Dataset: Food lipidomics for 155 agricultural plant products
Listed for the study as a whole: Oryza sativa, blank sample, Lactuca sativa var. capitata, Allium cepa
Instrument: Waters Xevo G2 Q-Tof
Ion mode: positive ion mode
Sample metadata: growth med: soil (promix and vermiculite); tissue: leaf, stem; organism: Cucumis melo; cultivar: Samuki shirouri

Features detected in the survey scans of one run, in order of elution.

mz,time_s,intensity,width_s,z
872.581,580,8.0e2,2,-
893.535,580,7.5e2,10,-
958.883,580,6.4e2,3,1
894.562,580,4.8e2,2,-
871.609,580,3.8e2,2,-
195.130,580,3.7e2,2,-
716.522,580,3.5e2,2,-
129.104,580,6.5e2,5,-
756.578,580,4.5e2,2,-
691.513,580,4.2e2,1,-
188.955,580,3.8e2,2,-
167.031,580,3.4e2,2,-
1022.883,580,1.5e3,1,-
1007.906,580,8.3e2,5,-
139.122,580,3.9e2,2,-
137.109,580,3.9e2,1,-
338.345,580,3.5e2,2,-
1049.924,581,3.6e2,4,-
690.496,581,6.6e2,2,-
671.459,581,4.2e2,4,-
1006.888,581,1.3e3,3,-
147.933,581,9.8e2,12,-
392.285,581,7.7e2,6,-
712.492,581,6.8e2,7,-
427.376,581,5.2e2,2,-
139.126,581,4.8e2,6,-
199.170,581,4.0e2,2,-
880.822,581,7.8e2,3,-
1048.920,581,7.4e2,3,-
190.956,582,6.2e2,3,-
1062.850,582,4.6e2,2,-
129.108,582,4.5e2,2,-
716.520,582,3.3e2,5,-
910.843,582,6.1e2,2,-
932.835,582,3.6e2,4,-
1111.729,582,4.5e2,2,-
756.563,583,4.8e2,4,-
190.960,583,7.5e2,16,-
156.139,583,5.0e2,4,-
409.391,583,4.2e2,2,-
741.736,583,4.0e2,5,-
207.151,583,3.6e2,4,-
1047.900,584,9.4e2,6,-
748.609,584,7.4e2,7,-
858.796,584,5.8e2,7,-
1076.872,584,4.7e2,5,-
1137.963,584,4.6e2,4,-
994.879,584,3.6e2,3,-
1023.885,585,1.6e3,7,-
880.837,585,9.8e2,7,1
128.114,585,6.1e2,3,-
279.160,585,4.0e2,7,-
1111.751,585,1.0e3,6,1
688.506,585,6.0e2,4,-
1026.832,585,5.8e2,6,-
1076.912,585,4.7e2,4,-
710.470,585,4.5e2,4,-
747.602,586,1.2e3,9,-
740.726,586,6.8e2,4,-
1109.714,586,3.9e2,4,-
1088.907,586,9.9e2,2,1
908.819,586,7.6e2,5,-
139.121,586,3.3e2,3,-
1048.900,587,1.5e3,8,1
871.579,587,1.1e3,7,-
1136.953,587,6.2e2,6,-
151.123,587,5.0e2,14,-
909.817,587,7.3e2,5,1
1034.898,587,4.8e2,8,1
710.485,587,3.5e2,7,-
1109.742,588,8.9e2,7,1
1024.908,588,6.9e2,2,-
536.427,588,6.6e2,3,-
713.485,588,4.2e2,2,-
1046.880,589,1.2e3,4,-
129.105,590,5.9e2,10,-
139.128,590,3.8e2,8,-
982.878,590,1.2e3,5,1
906.835,590,6.0e2,2,-
983.858,590,4.9e2,4,-
1034.881,590,4.6e2,8,-
536.439,591,9.1e2,6,-
114.092,591,7.5e2,6,-
1023.906,591,6.1e2,4,-
183.148,591,1.2e3,6,-
756.550,591,6.1e2,11,-
1063.924,592,1.1e3,4,-
714.503,592,5.6e2,6,-
1046.910,592,4.5e2,2,-
301.215,592,4.6e2,8,-
712.499,592,4.4e2,4,-
690.495,592,6.3e2,7,-
871.545,592,4.9e2,3,-
945.886,592,4.2e2,4,-
693.444,592,4.2e2,3,-
393.285,592,3.8e2,1,-
158.157,593,4.2e2,2,-
756.564,593,3.5e2,2,-
872.563,593,8.7e2,2,-
906.862,593,5.4e2,1,-
155.118,593,5.0e2,3,-
151.127,593,4.8e2,2,-
970.875,593,7.3e2,1,-
1063.894,593,5.5e2,1,-
945.866,593,4.1e2,2,-
908.543,594,4.4e2,1,-
170.134,594,9.7e2,2,-
894.537,594,6.4e2,2,-
142.124,594,4.3e2,2,-
1500.414,594,7.6e2,5,-
710.468,594,5.2e2,4,-
118.085,594,4.6e2,1,-
847.808,594,4.2e2,2,-
847.798,595,6.1e2,2,-
545.500,595,4.3e2,1,-
338.343,595,3.7e2,4,-
899.827,595,9.4e2,2,-
169.135,595,1.6e3,31,-
536.433,595,6.9e2,2,-
188.963,595,6.8e2,3,-
1502.405,595,5.2e2,4,-
149.025,595,8.7e2,9,-
158.154,595,3.3e2,1,-
974.901,596,8.2e2,2,-
926.872,596,4.3e2,1,-
758.558,596,4.0e2,3,-
428.378,596,3.8e2,2,-
573.480,596,3.3e2,1,-
973.885,596,6.1e2,3,-
712.481,596,4.4e2,4,-
1498.396,596,3.9e2,5,-
927.849,596,3.3e2,3,-
893.540,596,9.8e2,9,-
847.785,596,7.9e2,2,-
1499.422,596,6.4e2,5,-
190.958,596,6.3e2,5,-
279.165,596,4.0e2,1,-
873.574,596,3.4e2,1,-
933.878,597,1.2e3,2,1
939.860,597,1.1e3,2,-
940.893,597,1.1e3,3,-
846.803,597,9.4e2,5,-
689.491,597,8.5e2,4,-
1501.422,597,6.1e2,3,-
1503.421,597,4.8e2,1,-
156.138,597,3.5e2,2,-
926.892,597,3.4e2,2,-
871.568,597,1.4e3,20,-
900.806,597,6.6e2,2,-
987.699,597,6.4e2,3,1
170.156,597,4.1e2,2,-
158.155,597,3.6e2,2,-
940.880,598,1.4e3,3,1
871.555,598,7.3e2,2,-
155.118,598,6.0e2,8,-
142.126,598,3.9e2,5,-
688.489,598,1.4e3,8,-
894.549,598,7.3e2,6,-
427.377,598,6.6e2,10,-
894.853,598,5.5e2,1,-
858.801,598,1.2e3,5,-
939.873,598,1.2e3,2,-
536.436,598,1.1e3,2,-
756.553,598,7.2e2,5,-
1501.394,598,5.0e2,2,-
1022.876,598,4.4e2,3,-
149.025,599,1.0e3,11,-
714.493,599,8.9e2,3,-
866.858,599,7.8e2,3,-
756.716,599,5.6e2,2,-
710.483,599,4.9e2,2,-
338.338,599,4.2e2,2,-
872.589,599,7.5e2,3,-
1501.323,599,3.9e2,1,-
125.103,599,3.5e2,3,-
1438.437,599,4.4e2,2,-
939.847,599,9.6e2,2,-
990.693,599,4.8e2,4,-
713.476,599,4.1e2,2,-
757.552,599,3.3e2,1,-
754.737,600,9.7e2,3,-
156.140,600,4.7e2,5,-
1009.901,600,4.7e2,3,-
769.757,600,3.3e2,2,-
714.502,600,5.5e2,1,1
712.478,600,7.4e2,2,-
756.731,600,6.4e2,2,-
859.829,600,6.1e2,2,-
718.532,600,5.6e2,2,-
690.501,601,1.0e3,4,-
1008.897,601,7.8e2,2,1
867.853,601,3.9e2,1,-
139.124,601,3.8e2,2,-
207.160,601,6.7e2,3,-
128.100,601,5.6e2,2,-
926.855,601,4.4e2,3,-
939.876,601,4.1e2,3,-
537.440,601,3.5e2,2,-
755.749,601,8.2e2,1,-
142.121,601,4.7e2,2,-
1034.890,601,3.3e2,6,1
171.152,601,8.0e2,3,-
147.933,602,1.2e3,3,-
536.444,602,5.6e2,3,-
1020.902,602,4.8e2,3,-
121.125,602,4.0e2,5,-
758.564,602,3.5e2,4,-
671.474,602,3.4e2,2,-
769.724,602,4.6e2,2,-
155.121,602,4.5e2,1,-
715.420,602,3.5e2,2,-
710.476,602,7.6e2,3,-
137.110,602,5.6e2,2,-
409.384,602,4.7e2,4,-
857.729,603,3.3e2,3,-
693.446,603,6.5e2,7,-
155.116,603,4.8e2,2,-
769.756,603,4.1e2,3,-
860.803,603,3.5e2,2,-
169.135,603,1.4e3,4,-
129.104,603,7.2e2,3,-
114.092,603,5.6e2,7,-
170.134,604,1.0e3,4,-
545.503,604,6.2e2,4,-
691.516,604,4.4e2,2,-
199.165,604,4.3e2,2,-
450.361,604,5.5e2,7,-
907.516,604,4.0e2,2,-
139.123,604,7.3e2,2,-
114.093,604,6.8e2,11,-
545.509,604,5.7e2,4,-
895.546,604,4.0e2,2,-
894.856,604,3.7e2,5,-
183.153,605,8.3e2,4,-
690.511,605,7.8e2,3,-
125.108,605,6.6e2,10,-
872.580,605,5.8e2,9,-
155.110,605,5.5e2,1,-
167.032,605,4.3e2,3,-
573.481,605,3.9e2,4,-
920.870,605,3.8e2,1,-
546.510,605,3.3e2,2,-
712.488,605,4.9e2,2,-
301.221,605,4.3e2,4,-
207.158,605,4.1e2,4,-
908.840,605,5.3e2,2,-
714.492,605,4.5e2,3,-
185.116,605,3.4e2,2,-
536.431,605,6.7e2,3,-
714.506,605,5.4e2,3,-
392.280,605,4.3e2,2,-
149.030,605,3.9e2,3,-
142.126,605,3.7e2,2,-
690.522,605,3.5e2,4,-
778.543,606,5.1e2,3,-
713.499,606,4.6e2,2,-
190.959,606,1.0e3,11,-
188.959,606,9.0e2,22,-
155.120,606,5.8e2,5,-
409.372,606,4.8e2,3,-
959.884,606,1.3e3,5,-
170.130,606,1.3e3,16,-
338.337,606,3.9e2,2,-
959.869,607,1.0e3,4,-
690.503,607,5.9e2,2,-
171.149,607,5.8e2,10,-
1001.927,607,5.4e2,3,-
156.139,607,4.6e2,2,-
137.104,607,5.5e2,2,-
1034.917,607,5.0e2,1,1
190.960,607,9.5e2,2,-
911.847,607,3.5e2,5,-
536.442,607,5.8e2,4,-
139.126,607,5.3e2,3,-
689.488,607,4.1e2,3,-
986.905,608,4.9e2,3,-
713.484,608,3.4e2,3,-
984.907,608,8.8e2,5,-
1000.922,608,6.4e2,1,-
338.346,608,4.0e2,2,-
450.353,608,3.9e2,2,-
171.147,608,8.0e2,2,-
128.111,608,5.0e2,2,-
758.562,608,4.0e2,2,-
895.528,608,3.8e2,3,-
871.560,609,1.0e3,3,-
207.163,609,5.9e2,1,-
756.554,609,5.3e2,3,-
1428.981,609,7.9e2,1,-
985.907,609,7.4e2,3,-
139.122,609,6.8e2,1,-
690.515,609,4.6e2,2,-
142.125,609,3.7e2,4,-
893.546,609,7.3e2,9,-
142.121,609,4.5e2,2,-
693.452,609,3.7e2,4,-
691.521,609,3.7e2,1,-
958.887,610,1.3e3,2,-
151.124,610,8.6e2,4,-
190.959,610,7.9e2,9,-
712.486,610,5.6e2,6,-
414.437,610,5.3e2,3,-
149.026,610,7.6e2,4,-
450.362,610,6.4e2,1,-
158.152,610,3.7e2,3,-
872.573,610,6.4e2,4,-
926.870,610,4.8e2,3,-
427.375,610,4.6e2,3,-
158.155,610,3.9e2,5,-
1026.934,610,3.6e2,2,-
947.876,610,3.4e2,2,-
958.865,611,7.7e2,1,-
279.159,611,3.9e2,1,-
690.507,612,5.6e2,5,-
884.841,612,5.0e2,4,-
894.548,612,4.1e2,3,-
183.144,612,5.6e2,3,-
716.503,613,6.5e2,1,-
171.133,613,3.9e2,2,-
950.909,613,3.5e2,4,-
536.433,613,8.6e2,5,-
1076.924,613,4.9e2,3,-
880.836,613,3.5e2,2,-
1050.918,614,9.2e2,5,-
155.121,614,4.5e2,4,-
151.121,614,5.1e2,4,-
121.124,614,5.1e2,3,-
153.138,614,4.1e2,2,-
887.847,614,3.6e2,5,-
836.839,614,3.4e2,2,-
837.821,614,3.3e2,3,-
872.564,614,7.2e2,2,-
1089.937,614,6.3e2,3,-
1004.928,614,5.0e2,3,-
808.758,614,3.8e2,2,-
167.033,614,3.3e2,2,-
756.552,615,5.1e2,4,1
149.023,615,9.8e2,3,-
1067.760,615,7.4e2,2,-
427.378,615,5.9e2,3,-
1090.943,615,9.4e2,5,-
392.285,615,5.4e2,3,-
713.491,615,5.0e2,2,-
836.802,615,4.6e2,2,-
908.857,615,8.7e2,2,-
1065.746,615,5.4e2,3,-
1020.939,615,5.0e2,3,-
301.219,615,3.8e2,9,-
114.095,615,3.5e2,2,-
137.109,616,5.1e2,2,-
1575.426,616,4.8e2,2,-
1051.929,616,3.3e2,2,-
183.150,616,1.2e3,4,-
759.571,616,6.0e2,1,-
207.161,616,4.2e2,3,-
392.294,616,4.1e2,2,-
427.388,616,3.6e2,2,-
836.827,616,7.6e2,2,-
1005.908,616,4.4e2,2,-
1017.919,616,1.2e3,3,-
979.899,617,5.1e2,1,-
1092.964,617,5.1e2,1,-
1020.925,617,5.1e2,2,-
1019.947,617,4.9e2,2,-
128.112,617,4.7e2,4,-
934.869,617,4.0e2,3,-
758.564,617,3.9e2,3,-
695.466,617,3.9e2,2,-
688.490,617,1.1e3,10,-
1574.434,617,6.7e2,5,1
690.530,617,5.4e2,1,-
690.497,617,4.7e2,3,-
1065.762,617,3.9e2,2,-
1004.909,617,3.4e2,2,-
886.841,618,6.3e2,8,-
125.110,618,5.4e2,3,-
338.339,618,4.3e2,2,-
114.091,618,7.4e2,3,-
149.020,618,7.2e2,2,-
836.805,618,8.7e2,2,-
893.533,618,5.7e2,8,-
1019.911,618,4.6e2,2,-
183.143,618,4.0e2,2,-
758.578,618,3.5e2,3,-
207.159,618,7.8e2,2,-
871.599,618,6.4e2,2,-
710.457,618,4.2e2,5,-
950.830,618,3.9e2,5,-
392.294,619,5.6e2,2,-
171.145,619,4.9e2,3,-
935.868,619,4.2e2,2,-
1572.455,619,4.1e2,4,-
301.214,619,4.9e2,2,-
893.550,619,4.9e2,3,-
689.494,619,3.8e2,3,-
691.504,619,3.8e2,6,-
1017.903,619,4.0e2,2,-
712.500,619,3.9e2,3,-
199.174,620,3.6e2,2,-
156.139,620,4.3e2,4,-
